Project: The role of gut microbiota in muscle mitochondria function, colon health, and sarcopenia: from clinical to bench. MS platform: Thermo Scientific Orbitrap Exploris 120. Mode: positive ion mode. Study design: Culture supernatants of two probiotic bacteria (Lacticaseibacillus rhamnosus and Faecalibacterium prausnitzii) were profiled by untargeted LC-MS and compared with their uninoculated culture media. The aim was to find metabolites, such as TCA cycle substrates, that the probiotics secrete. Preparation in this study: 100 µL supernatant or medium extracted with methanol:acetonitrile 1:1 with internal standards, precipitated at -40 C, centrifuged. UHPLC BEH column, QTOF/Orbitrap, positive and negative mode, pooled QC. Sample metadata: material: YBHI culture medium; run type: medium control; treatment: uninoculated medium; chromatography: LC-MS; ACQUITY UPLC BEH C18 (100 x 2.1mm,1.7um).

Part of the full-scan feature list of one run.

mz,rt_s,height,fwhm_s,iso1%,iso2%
271.2,168,7.7e5,5,-,-
659.4,169,2.9e6,5,-,-
547.3,169,2.6e6,6,-,-
194.2,169,2.5e6,5,-,-
283.1,169,2.0e6,3,-,-
212.1,169,1.8e6,3,-,-
746.5,169,1.6e6,5,47,-
112.1,169,1.5e6,11,-,-
904.5,169,7.1e5,3,-,-
153.1,169,5.4e5,5,-,-
128.1,169,3.3e5,4,-,-
303.1,170,3.7e6,5,-,-
588.4,170,1.9e6,5,-,-
326.7,170,1.6e6,4,-,-
1181.7,170,1.6e6,4,65,-
359.2,170,1.5e6,7,-,-
728.4,170,1.2e6,4,51,26
859.5,170,1.1e6,2,-,-
444.2,170,8.7e5,4,-,-
755.5,170,6.1e5,3,-,-
446.3,170,6.0e5,12,-,-
225.1,170,5.2e5,5,-,-
961.6,170,4.0e5,7,-,-
258.1,170,4.0e5,4,-,-
710.5,170,2.3e6,4,-,-
760.5,170,1.1e6,4,44,-
312.2,170,1.0e6,4,-,-
324.1,170,9.9e5,3,-,-
930.5,170,8.4e5,4,64,-
414.2,170,8.2e5,3,-,-
327.2,170,7.4e5,5,-,-
285.2,170,7.0e5,3,-,-
981.5,170,6.9e5,4,-,-
129.1,170,5.2e5,7,-,-
163.1,170,3.1e5,9,-,-
74.9,171,2.9e6,3,-,-
472.3,171,2.7e6,3,26,-
208.2,171,2.5e6,3,-,-
143.1,171,1.9e6,7,-,-
489.3,171,1.8e6,8,-,-
